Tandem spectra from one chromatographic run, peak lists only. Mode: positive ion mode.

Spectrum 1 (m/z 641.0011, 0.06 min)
602.0283 = 100; 622.0379 = 35

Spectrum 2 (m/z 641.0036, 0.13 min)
602.0205 = 100; 603.0347 = 36; 540.0070 = 26; 622.0298 = 25

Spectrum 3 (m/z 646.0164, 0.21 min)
285.0939 = 100; 644.0119 = 99; 271.0771 = 91; 403.1819 = 79; 241.1305 = 75; 349.1493 = 45; 547.1993 = 44; 319.1406 = 42; 533.1764 = 41; 331.1400 = 31; 385.1714 = 31; 301.0655 = 28; 411.1516 = 26; 263.1124 = 24; 404.1841 = 21; 511.1894 = 19; 249.0979 = 19; 367.1627 = 19

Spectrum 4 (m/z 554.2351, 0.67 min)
310.1284 = 100; 292.1172 = 37; 328.1397 = 19; 264.1205 = 17; 311.1313 = 15; 166.0856 = 11; 293.1207 = 8; 120.0814 = 5; 210.0492 = 5; 178.0858 = 4; 244.0990 = 4; 329.1405 = 3; 132.0798 = 3; 282.1346 = 3; 265.1225 = 3; 161.0688 = 3; 167.0889 = 3; 246.1118 = 2

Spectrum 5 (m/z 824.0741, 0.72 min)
203.0524 = 100; 644.0100 = 46; 204.0567 = 10; 645.0068 = 7; 365.1052 = 4; 622.0279 = 3; 372.1008 = 3; 205.0591 = 2

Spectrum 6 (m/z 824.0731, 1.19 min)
622.0280 = 100; 203.0520 = 42; 188.0703 = 38; 644.0084 = 22; 205.0973 = 12; 623.0283 = 12; 189.0727 = 4; 645.0118 = 3; 204.0565 = 3; 624.0315 = 2; 146.0605 = 2; 249.0589 = 2

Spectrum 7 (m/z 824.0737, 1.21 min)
622.0295 = 100; 203.0517 = 31; 188.0704 = 31; 644.0084 = 19; 623.0328 = 14; 205.0963 = 13; 203.1356 = 5; 189.0742 = 4; 146.0581 = 3; 645.0104 = 3; 204.0543 = 3

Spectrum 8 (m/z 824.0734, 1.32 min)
203.0522 = 100; 622.0250 = 60; 644.0081 = 57; 188.0705 = 29; 645.0167 = 14; 205.1020 = 10; 623.0331 = 6; 204.0605 = 5; 201.0719 = 4; 602.0344 = 4

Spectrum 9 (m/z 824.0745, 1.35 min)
203.0528 = 100; 644.0129 = 61; 645.0151 = 12; 622.0328 = 11; 205.0964 = 6; 135.0011 = 5; 199.0593 = 4; 188.0670 = 3

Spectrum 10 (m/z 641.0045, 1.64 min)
602.0189 = 100; 622.0197 = 40

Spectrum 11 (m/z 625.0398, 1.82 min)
622.0286 = 100; 623.0314 = 18; 540.0064 = 11; 477.9891 = 4; 558.0155 = 4; 475.9930 = 2; 393.9720 = 2

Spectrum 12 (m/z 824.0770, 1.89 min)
203.0527 = 100; 644.0121 = 55; 645.0164 = 13; 205.0643 = 8; 202.0726 = 7; 201.0712 = 7; 204.0545 = 7; 135.0038 = 5; 365.0978 = 5; 646.0161 = 4

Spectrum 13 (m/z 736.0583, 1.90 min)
644.0106 = 100; 622.0287 = 34; 131.0018 = 11; 645.0189 = 10; 623.0381 = 9; 115.0355 = 6; 602.0251 = 5; 149.0136 = 5; 135.0013 = 4

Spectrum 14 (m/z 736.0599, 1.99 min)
644.0131 = 100; 622.0313 = 27; 645.0120 = 15; 131.0024 = 15; 115.0364 = 13; 377.0207 = 11; 135.0034 = 6; 602.0174 = 5

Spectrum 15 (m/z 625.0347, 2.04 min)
622.0286 = 100; 623.0317 = 17; 540.0060 = 12; 477.9902 = 4; 558.0161 = 4; 475.9938 = 3; 393.9704 = 3; 455.9878 = 2

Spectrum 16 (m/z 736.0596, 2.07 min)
644.0081 = 100; 622.0275 = 19; 645.0126 = 17; 131.0015 = 15; 135.0059 = 9; 115.0351 = 9; 377.0124 = 6; 386.0215 = 5; 623.0242 = 4

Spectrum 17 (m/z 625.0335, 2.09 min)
622.0284 = 100; 623.0317 = 17; 540.0060 = 12; 477.9889 = 4; 558.0167 = 4; 393.9703 = 2; 475.9937 = 2

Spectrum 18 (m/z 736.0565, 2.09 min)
644.0081 = 100; 622.0314 = 32; 131.0001 = 12; 645.0093 = 11; 115.0359 = 9; 377.0231 = 8; 135.0022 = 7; 149.0127 = 4

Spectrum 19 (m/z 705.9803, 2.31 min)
644.0095 = 100; 705.9818 = 20; 645.0179 = 18; 602.0240 = 14; 622.0239 = 7; 685.9670 = 6; 603.0219 = 5; 135.0036 = 5

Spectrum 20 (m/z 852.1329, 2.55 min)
231.1128 = 100; 622.0273 = 47; 158.0956 = 29; 214.0849 = 22; 232.1157 = 16; 188.0709 = 11; 623.0292 = 11; 215.0905 = 4; 159.0996 = 3; 644.0189 = 3; 168.0809 = 2

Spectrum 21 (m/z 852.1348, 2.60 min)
231.1133 = 100; 622.0281 = 48; 158.0966 = 33; 214.0864 = 30; 232.1153 = 15; 188.0716 = 7; 623.0330 = 6; 159.0967 = 4; 215.0854 = 4; 130.0687 = 3; 168.0795 = 2; 624.0324 = 2

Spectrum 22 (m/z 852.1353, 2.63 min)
231.1132 = 100; 622.0281 = 49; 158.0960 = 34; 232.1154 = 27; 214.0873 = 22; 188.0718 = 13; 623.0366 = 11; 215.0900 = 5; 168.0788 = 4; 159.1001 = 4; 130.0626 = 3; 644.0103 = 2; 102.0558 = 2; 135.0000 = 2

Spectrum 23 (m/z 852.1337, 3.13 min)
231.1131 = 100; 622.0287 = 48; 158.0958 = 34; 214.0857 = 24; 232.1155 = 14; 188.0707 = 9; 623.0323 = 7; 215.0868 = 4; 159.0982 = 3

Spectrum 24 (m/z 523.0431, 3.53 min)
142.9380 = 100; 492.0233 = 26; 141.9301 = 18; 217.0325 = 16; 130.0645 = 10; 250.0147 = 9; 160.0742 = 9; 218.0370 = 7; 104.9902 = 7; 330.9716 = 5; 493.0237 = 4; 304.9878 = 4; 143.9384 = 3; 241.0117 = 3; 296.9884 = 3; 84.0802 = 3; 357.1776 = 3; 311.1430 = 3

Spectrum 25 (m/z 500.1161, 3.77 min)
192.0472 = 100; 160.0208 = 93; 193.0508 = 14; 161.0251 = 12; 159.0666 = 8; 194.0453 = 5; 162.0186 = 3; 147.0206 = 2

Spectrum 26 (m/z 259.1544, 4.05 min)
137.0586 = 100; 109.0764 = 21; 131.0018 = 17; 170.0947 = 13; 241.1299 = 9; 126.1029 = 8; 140.9139 = 6; 167.0212 = 6; 168.1137 = 6; 180.1179 = 5; 147.0918 = 5; 123.1128 = 4; 194.0901 = 4; 149.0098 = 4

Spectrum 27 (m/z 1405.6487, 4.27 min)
289.2161 = 100; 433.3315 = 76; 325.1137 = 66; 595.3857 = 59; 163.0609 = 53; 451.2652 = 39; 757.4346 = 35; 145.0479 = 33; 596.3900 = 24; 758.4465 = 20; 415.3192 = 19; 290.2204 = 17; 271.2065 = 15; 434.3362 = 12; 85.0284 = 8; 487.1692 = 6; 327.1204 = 6; 135.0016 = 6

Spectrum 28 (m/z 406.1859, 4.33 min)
224.0929 = 100; 206.0802 = 88; 205.0514 = 37; 207.0843 = 26; 406.1855 = 11; 111.0419 = 11; 225.0945 = 10; 127.0400 = 8; 120.0422 = 8; 219.0673 = 7; 323.2250 = 7; 236.1386 = 6; 121.0495 = 5; 107.0484 = 5; 162.0539 = 5; 164.0705 = 5; 163.0364 = 5; 137.0595 = 5

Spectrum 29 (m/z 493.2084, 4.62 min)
137.0468 = 100; 493.2097 = 14; 163.0771 = 13; 131.0505 = 5; 138.0472 = 4; 129.1011 = 4

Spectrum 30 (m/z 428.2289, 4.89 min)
152.0570 = 100; 137.0586 = 48; 153.0583 = 10; 153.0425 = 7; 428.2353 = 6; 110.0376 = 5

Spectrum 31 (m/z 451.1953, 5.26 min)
298.1809 = 100; 313.2054 = 84; 312.1956 = 79; 299.1870 = 52; 314.2132 = 39; 177.1507 = 33; 300.1957 = 11; 392.1879 = 9; 315.2091 = 8; 295.1927 = 8; 167.0754 = 8

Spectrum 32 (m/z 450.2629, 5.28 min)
450.2662 = 100; 312.1944 = 21; 313.2003 = 14; 298.1846 = 13; 314.2063 = 12; 177.1512 = 6; 299.1864 = 6; 167.0709 = 5

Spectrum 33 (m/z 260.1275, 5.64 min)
175.0378 = 100; 145.0284 = 54; 260.1273 = 30; 163.0383 = 19; 147.0424 = 17; 131.0025 = 13; 117.0335 = 11; 146.0311 = 8; 112.9895 = 7; 176.0440 = 5; 149.0110 = 5

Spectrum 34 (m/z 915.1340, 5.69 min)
294.1109 = 100; 644.0089 = 37; 295.1124 = 26; 312.1201 = 20; 135.0040 = 6

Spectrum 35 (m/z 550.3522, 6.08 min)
532.3449 = 100; 550.3522 = 74; 533.3477 = 38; 338.2105 = 9; 324.1966 = 7; 447.2379 = 6; 352.2267 = 6; 534.3502 = 4; 408.2906 = 4; 310.1833 = 4; 325.2067 = 3; 310.1414 = 3; 238.9550 = 3; 409.2902 = 3; 339.2206 = 3

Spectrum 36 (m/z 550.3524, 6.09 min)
532.3452 = 100; 550.3525 = 81; 533.3441 = 22; 324.1917 = 16; 408.2886 = 7; 534.3511 = 7; 256.1001 = 6; 184.0742 = 6; 394.2755 = 6; 483.2028 = 5; 338.2122 = 5; 135.0014 = 4

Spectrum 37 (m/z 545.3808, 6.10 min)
383.3260 = 100; 384.3297 = 23; 545.3800 = 22; 365.3180 = 6; 532.3432 = 5; 335.2997 = 5

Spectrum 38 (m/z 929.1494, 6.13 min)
308.1250 = 100; 644.0104 = 21; 309.1299 = 15; 310.1275 = 6; 326.1346 = 6; 645.0084 = 4; 226.9512 = 3; 288.9155 = 3

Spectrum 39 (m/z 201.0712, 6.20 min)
115.0537 = 100; 143.0503 = 31; 116.0564 = 7; 131.0491 = 6; 171.0443 = 5; 145.0646 = 4

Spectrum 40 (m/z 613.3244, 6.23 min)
308.1252 = 100; 328.1886 = 28; 309.1288 = 25; 286.1411 = 23; 137.0587 = 9; 309.2403 = 5; 329.1910 = 3; 611.3049 = 3; 310.1300 = 2

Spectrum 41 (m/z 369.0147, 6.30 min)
291.2782 = 100; 351.3025 = 89; 333.2916 = 56; 277.2628 = 40; 305.2968 = 32; 321.2918 = 30; 334.2949 = 21; 292.2861 = 20; 352.3078 = 16; 311.9511 = 12; 291.2375 = 12

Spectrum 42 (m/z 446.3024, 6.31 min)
114.0661 = 100; 446.2997 = 21; 137.0603 = 19; 115.0672 = 6

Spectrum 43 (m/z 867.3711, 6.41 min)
453.1671 = 100; 454.1721 = 29; 455.1642 = 11; 437.1955 = 7; 456.1741 = 2; 184.0756 = 2

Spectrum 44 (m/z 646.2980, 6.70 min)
334.1418 = 100; 335.1451 = 18; 283.0190 = 10; 643.2880 = 10; 463.2224 = 7; 644.2923 = 4; 265.0072 = 4; 336.1506 = 4; 644.0140 = 3; 481.2327 = 3; 361.2771 = 2; 352.1546 = 2; 176.9921 = 2

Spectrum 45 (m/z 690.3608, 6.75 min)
387.2892 = 100; 388.2939 = 30; 220.0365 = 14; 188.0909 = 10; 119.0863 = 4; 385.2758 = 4; 268.0583 = 4; 206.1008 = 3; 184.0741 = 3; 389.3002 = 3; 93.0706 = 3; 286.0672 = 3; 304.0786 = 2; 145.1008 = 2; 147.1180 = 2; 606.3155 = 2; 140.0704 = 2

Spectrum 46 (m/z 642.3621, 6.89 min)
339.2896 = 100; 340.2927 = 24; 220.0367 = 11; 188.0915 = 6; 268.0579 = 4; 286.0687 = 3; 304.0791 = 2; 341.2959 = 2; 135.1161 = 2

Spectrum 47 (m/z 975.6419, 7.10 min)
496.3401 = 100; 184.0728 = 23; 497.3430 = 20; 544.3400 = 17; 104.1069 = 17; 545.3431 = 6; 478.3298 = 6; 502.2909 = 5; 518.3168 = 5; 339.2890 = 5; 485.2722 = 5; 459.2478 = 4; 498.3450 = 3; 522.3569 = 2; 120.9661 = 2

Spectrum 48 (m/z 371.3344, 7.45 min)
324.3255 = 100; 325.3292 = 29; 256.2632 = 17; 306.3148 = 11; 336.2911 = 6; 257.2667 = 5; 337.2945 = 5; 268.2633 = 4; 86.0963 = 3; 326.3306 = 3; 307.3179 = 3; 296.3322 = 3; 238.2512 = 2

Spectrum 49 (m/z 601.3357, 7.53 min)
184.0727 = 100; 341.3049 = 55; 342.3096 = 11; 185.0764 = 7; 155.0102 = 6; 124.9979 = 5; 86.0968 = 3; 335.0763 = 2; 173.0195 = 2

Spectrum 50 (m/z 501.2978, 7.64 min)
461.2642 = 100; 341.3052 = 40; 462.2677 = 17; 195.0024 = 14; 443.2538 = 13; 120.9655 = 10; 342.3089 = 9; 381.2999 = 5; 145.9963 = 4; 477.2310 = 3; 184.0739 = 3

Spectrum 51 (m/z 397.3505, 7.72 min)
350.3412 = 100; 351.3463 = 34; 362.3088 = 15; 352.3448 = 5; 308.2947 = 4; 363.3079 = 3; 294.2802 = 3; 361.3051 = 3; 86.0984 = 3; 184.0735 = 3; 332.3303 = 3; 95.0839 = 3; 309.3015 = 2

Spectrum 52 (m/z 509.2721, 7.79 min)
509.2715 = 100; 449.2414 = 35; 337.2742 = 29; 167.9802 = 15; 367.3214 = 9; 173.0059 = 6; 507.3238 = 6; 450.2439 = 5; 338.2795 = 5; 184.0712 = 4; 124.9363 = 4; 451.2580 = 3; 467.2466 = 3; 247.0420 = 3; 121.1034 = 2; 341.3056 = 2; 377.2686 = 2; 137.0442 = 2

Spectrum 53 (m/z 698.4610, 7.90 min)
184.0732 = 100; 439.3424 = 81; 185.0757 = 13; 440.3485 = 12; 664.4499 = 8; 395.3124 = 5; 173.0801 = 5; 341.3066 = 5; 282.1115 = 4; 410.1941 = 3

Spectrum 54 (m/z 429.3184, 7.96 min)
429.3187 = 100; 384.3253 = 35; 385.3296 = 14; 311.2956 = 13; 184.0720 = 4; 85.0283 = 3; 366.3134 = 3; 426.3026 = 3; 427.3080 = 3

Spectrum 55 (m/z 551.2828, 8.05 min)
551.2818 = 100; 337.2726 = 33; 463.2640 = 22; 338.2775 = 14; 215.0165 = 13; 184.0718 = 9; 509.2637 = 9; 289.0565 = 7; 258.1096 = 6; 461.2669 = 6; 95.0860 = 5; 464.2770 = 4; 120.9678 = 4; 298.3451 = 4; 104.1090 = 3

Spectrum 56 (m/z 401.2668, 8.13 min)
352.3573 = 100; 353.3617 = 59; 284.2941 = 16; 334.3460 = 11; 354.3649 = 7; 285.2972 = 6; 335.3487 = 5; 86.0959 = 4; 296.2941 = 4; 399.3130 = 4; 398.3663 = 3; 310.3132 = 3; 129.0171 = 2; 95.0852 = 2; 311.2905 = 2

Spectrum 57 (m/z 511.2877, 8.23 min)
511.2871 = 100; 509.2806 = 30; 339.2912 = 29; 377.2659 = 12; 184.0713 = 8; 369.3325 = 7; 453.2166 = 5; 340.2916 = 5; 378.2690 = 4; 361.2726 = 4; 379.2786 = 3; 482.3392 = 3; 339.2099 = 3; 370.3459 = 3; 173.0046 = 3; 81.0723 = 3; 341.2964 = 3; 346.1937 = 3

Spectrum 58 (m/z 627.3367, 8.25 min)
627.3348 = 100; 624.0333 = 87; 289.0536 = 17; 542.0141 = 14; 339.2908 = 13; 625.0317 = 11; 487.3362 = 7; 337.2742 = 6; 585.3112 = 5; 263.2377 = 5; 340.2929 = 5; 458.0055 = 4; 479.9956 = 4; 213.0422 = 4; 171.0271 = 3; 625.3388 = 3; 560.0231 = 3; 623.0333 = 3

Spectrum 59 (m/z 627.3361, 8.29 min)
624.0323 = 100; 627.3364 = 28; 625.0326 = 17; 542.0089 = 11; 339.2902 = 7; 623.0355 = 6; 121.1033 = 5; 560.0233 = 4; 456.9936 = 4; 137.0584 = 4; 331.9604 = 4; 289.0527 = 4; 624.4613 = 3; 541.0034 = 3; 478.0036 = 3; 123.0424 = 2; 625.3153 = 2; 479.9974 = 2

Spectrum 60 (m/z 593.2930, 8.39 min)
593.2964 = 100; 184.0734 = 20; 337.2727 = 20; 505.2739 = 19; 551.2902 = 16; 257.0261 = 14; 506.2760 = 10; 533.2659 = 9; 86.0960 = 8; 331.0618 = 7; 591.3397 = 7; 338.2745 = 6; 489.2795 = 6; 445.2506 = 6; 377.2706 = 5

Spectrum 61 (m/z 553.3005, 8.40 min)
550.6277 = 100; 551.6330 = 80; 184.0718 = 19; 339.2916 = 14; 340.2909 = 9; 553.3065 = 8; 337.2743 = 8; 298.3467 = 7; 123.1156 = 7; 177.0846 = 5; 135.0027 = 5; 551.3580 = 4

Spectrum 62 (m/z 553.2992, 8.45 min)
553.2993 = 100; 550.6273 = 72; 551.6311 = 41; 339.2907 = 34; 465.2830 = 17; 511.2876 = 14; 215.0155 = 9; 340.2909 = 8; 411.3405 = 6; 466.2786 = 4; 512.2834 = 4; 341.2916 = 4; 379.2822 = 4; 412.3473 = 4; 467.2919 = 3; 551.3166 = 3; 551.2843 = 3; 506.2911 = 3

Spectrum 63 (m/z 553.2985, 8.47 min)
550.6285 = 100; 553.2972 = 77; 551.6334 = 46; 339.2924 = 32; 411.3475 = 23; 465.2854 = 11; 299.1941 = 9; 215.0175 = 8; 298.3465 = 8; 340.2935 = 7; 289.0498 = 6; 412.3467 = 6; 511.2848 = 5; 184.0724 = 4; 155.0094 = 4; 341.2998 = 4; 551.3444 = 3; 216.0155 = 3

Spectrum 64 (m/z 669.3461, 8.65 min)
669.3456 = 100; 289.0521 = 19; 339.2897 = 15; 331.0649 = 13; 553.3007 = 10; 381.3016 = 7; 311.2931 = 6; 609.3260 = 5; 184.0734 = 5; 529.3904 = 4; 340.2951 = 3; 382.3034 = 3; 379.2853 = 3; 554.2991 = 3; 667.4040 = 2; 95.0850 = 2; 530.3871 = 2; 223.0912 = 2

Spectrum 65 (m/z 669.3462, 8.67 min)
669.3456 = 100; 289.0537 = 79; 381.2993 = 23; 331.0659 = 12; 339.2895 = 11; 553.3013 = 11; 290.0561 = 8; 311.2923 = 6; 382.3039 = 6; 215.0139 = 5; 554.3067 = 4; 117.0549 = 4; 403.2806 = 4; 223.0982 = 4; 140.0690 = 3; 311.1078 = 3; 243.0487 = 3; 332.0663 = 3

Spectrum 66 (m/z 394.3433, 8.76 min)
362.3145 = 100; 394.3427 = 18; 363.3214 = 18; 291.2802 = 16; 360.3000 = 11; 336.3008 = 6; 114.0662 = 6; 392.3245 = 6; 126.0661 = 5; 71.0495 = 5; 364.3261 = 4; 81.0692 = 4; 95.0846 = 4; 128.0817 = 4; 184.0727 = 3; 264.2588 = 3; 334.3236 = 3; 361.3062 = 3

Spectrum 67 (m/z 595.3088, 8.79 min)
595.3121 = 100; 339.2907 = 24; 507.2962 = 23; 553.2957 = 15; 379.2817 = 12; 257.0241 = 10; 340.2943 = 10; 508.2992 = 9; 554.3064 = 5; 184.0770 = 4

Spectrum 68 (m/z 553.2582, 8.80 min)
550.6288 = 100; 551.6320 = 39; 553.2545 = 14; 298.3488 = 5; 184.0730 = 4; 381.2968 = 2; 419.2756 = 2

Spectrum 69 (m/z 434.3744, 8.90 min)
402.3484 = 100; 182.1288 = 31; 403.3498 = 31; 434.3730 = 27; 404.3586 = 6; 183.1324 = 4; 346.2875 = 4; 377.3346 = 3; 360.3051 = 3; 199.0743 = 2; 153.0914 = 2; 376.3309 = 2

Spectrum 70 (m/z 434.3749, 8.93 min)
402.3476 = 100; 403.3504 = 32; 434.3742 = 28; 182.1279 = 28; 404.3533 = 5; 376.3351 = 5; 95.0861 = 3; 183.1302 = 3; 153.0888 = 3; 220.1462 = 2

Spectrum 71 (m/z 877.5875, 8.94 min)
877.5868 = 100; 184.0728 = 58; 577.5203 = 28; 337.2773 = 10; 542.3084 = 10; 575.5069 = 8; 578.5247 = 8; 874.5621 = 7; 146.9770 = 6; 186.0742 = 5; 513.3058 = 5; 109.1011 = 5; 603.5522 = 5; 543.3273 = 5; 220.0372 = 4; 875.5701 = 4; 135.1158 = 4; 444.3299 = 4

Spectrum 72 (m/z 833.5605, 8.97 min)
184.0733 = 100; 833.5607 = 34; 652.6037 = 9; 185.0774 = 8; 776.5889 = 8; 830.5596 = 7; 341.3036 = 6; 831.5703 = 5; 653.6071 = 5; 653.4721 = 4; 777.5949 = 3; 775.4507 = 3; 146.9789 = 2

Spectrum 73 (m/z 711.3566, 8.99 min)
711.3566 = 100; 331.0632 = 31; 373.0737 = 19; 339.2896 = 14; 595.3087 = 14; 553.2983 = 14; 381.2992 = 10; 596.3100 = 5; 215.0154 = 5; 554.3013 = 4; 340.2928 = 4; 651.3367 = 4; 332.0652 = 4; 374.0777 = 4; 257.0269 = 3; 382.3055 = 3; 135.1171 = 2; 285.0570 = 2

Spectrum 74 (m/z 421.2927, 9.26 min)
390.3466 = 100; 421.2937 = 55; 391.3555 = 19; 319.3115 = 10; 114.0643 = 10; 419.2865 = 7; 113.0587 = 6; 362.3595 = 6; 184.0737 = 6; 123.0407 = 6; 121.1035 = 5; 247.0762 = 5; 146.9791 = 5; 97.1029 = 5; 277.1420 = 4

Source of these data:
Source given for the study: food metagenome
Acquired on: maXis
Study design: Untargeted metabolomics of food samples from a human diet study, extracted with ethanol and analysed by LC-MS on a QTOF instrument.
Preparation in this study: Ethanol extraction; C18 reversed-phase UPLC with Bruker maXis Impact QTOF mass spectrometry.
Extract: ethanol
Method: C18 RP-UPLC, Bruker maXis Impact QTOF
Material: food
Study: ONR - Human Diet - QTOF
Accession: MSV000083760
